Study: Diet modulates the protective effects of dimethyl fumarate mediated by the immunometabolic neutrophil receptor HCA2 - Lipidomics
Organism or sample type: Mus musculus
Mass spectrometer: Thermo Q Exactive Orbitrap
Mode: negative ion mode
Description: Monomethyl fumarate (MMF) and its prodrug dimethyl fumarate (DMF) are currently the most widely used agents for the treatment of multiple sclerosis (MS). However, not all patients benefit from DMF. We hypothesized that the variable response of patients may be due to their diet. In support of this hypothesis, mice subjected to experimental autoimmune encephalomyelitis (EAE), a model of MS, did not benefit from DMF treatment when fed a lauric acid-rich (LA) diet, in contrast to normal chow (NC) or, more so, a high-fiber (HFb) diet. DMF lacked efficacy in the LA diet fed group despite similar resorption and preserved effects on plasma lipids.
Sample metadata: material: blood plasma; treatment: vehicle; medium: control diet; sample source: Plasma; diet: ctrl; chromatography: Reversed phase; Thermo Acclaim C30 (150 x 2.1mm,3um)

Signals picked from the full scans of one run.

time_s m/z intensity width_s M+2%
790 1162.517 9.9e4 18 -
790 1094.528 9.7e4 29 67
790 894.627 9.0e4 29 -
790 1028.544 7.4e4 30 -
790 1647.236 6.3e4 14 -
790 1144.597 5.1e4 20 -
790 922.583 4.8e4 29 -
790 892.645 4.7e4 14 -
790 1298.492 4.3e4 23 -
790 1034.560 4.2e4 68 -
793 928.571 2.2e5 14 -
793 996.559 9.5e4 14 -
793 786.524 7.5e4 11 -
793 709.555 6.5e4 11 -
793 1714.218 6.3e4 11 -
793 1064.546 5.9e4 17 -
793 1783.211 5.7e4 17 -
793 1686.249 5.1e4 11 -
793 1616.864 4.8e4 14 -
793 1753.230 4.4e4 11 -
793 1391.533 3.3e4 24 -
795 926.614 7.7e5 20 18
795 864.537 3.6e5 14 12
795 798.605 3.5e5 20 -
795 932.526 2.8e5 14 -
795 950.614 2.3e5 19 -
795 1000.513 2.0e5 14 -
795 1068.501 1.2e5 14 -
795 1136.487 9.0e4 14 -
795 771.577 8.0e4 22 -
795 819.621 6.4e4 16 -
795 1204.474 6.2e4 11 -
795 1076.608 5.4e4 26 -
795 767.611 4.5e4 11 -
795 896.640 4.5e4 17 -
799 769.625 7.0e5 16 14
799 776.563 5.5e5 16 -
799 965.623 5.1e5 16 15
799 994.602 4.7e5 22 17
799 1062.589 3.4e5 22 19
799 1033.610 3.2e5 19 17
799 790.601 2.6e5 14 33
799 1130.576 2.5e5 22 -
799 1101.598 2.2e5 19 21
799 868.613 1.8e5 20 -
799 1169.586 1.6e5 19 -
799 767.446 1.4e5 14 -
799 777.475 1.3e5 11 -
799 844.656 1.3e5 11 -
799 1018.604 1.3e5 19 -
799 844.552 1.1e5 14 -
799 1237.573 1.1e5 16 -
799 1086.590 9.7e4 19 -
799 822.610 7.0e4 14 -
799 1305.563 6.8e4 16 -
799 1154.578 6.3e4 16 -
799 867.635 6.1e4 34 -
799 1222.566 5.5e4 16 -
799 955.593 4.9e4 16 -
799 1048.807 4.8e4 11 -
799 979.642 4.6e4 14 -
799 902.652 4.6e4 11 -
799 1132.585 4.6e4 19 -
799 1115.617 4.1e4 16 -
799 851.567 3.5e4 71 -
799 1047.626 3.4e4 11 -
801 1373.548 5.3e4 16 -
801 881.681 4.7e4 16 -
801 966.572 4.5e4 70 -
801 632.552 4.5e4 11 -
801 912.540 4.4e4 11 -
801 911.654 4.1e4 14 -
801 635.507 3.7e4 19 -
801 1091.568 3.5e4 14 -
801 1348.558 3.1e4 34 -
804 812.547 3.3e5 14 15
804 880.534 1.7e5 14 -
804 948.522 1.3e5 16 -
804 1016.509 9.1e4 13 -
804 1084.496 6.7e4 13 -
804 888.616 4.7e4 16 -
804 714.548 4.7e4 16 -
804 1152.485 4.3e4 13 -
804 888.540 2.9e4 16 -
807 1468.895 6.0e5 13 37
807 838.601 4.7e5 15 -
807 1456.895 2.8e5 15 35
807 1536.881 9.4e4 13 -
807 934.661 9.0e4 18 -
807 688.592 7.8e4 10 -
807 824.622 7.5e4 28 -
807 952.629 6.7e4 31 -
807 642.586 4.9e4 10 -
807 1538.887 4.6e4 10 -
807 1020.617 4.6e4 25 -
809 842.633 6.6e5 16 28
809 920.650 4.1e5 12 15
809 869.651 4.0e5 14 11
809 790.578 3.5e5 12 -
809 868.648 2.0e5 20 -
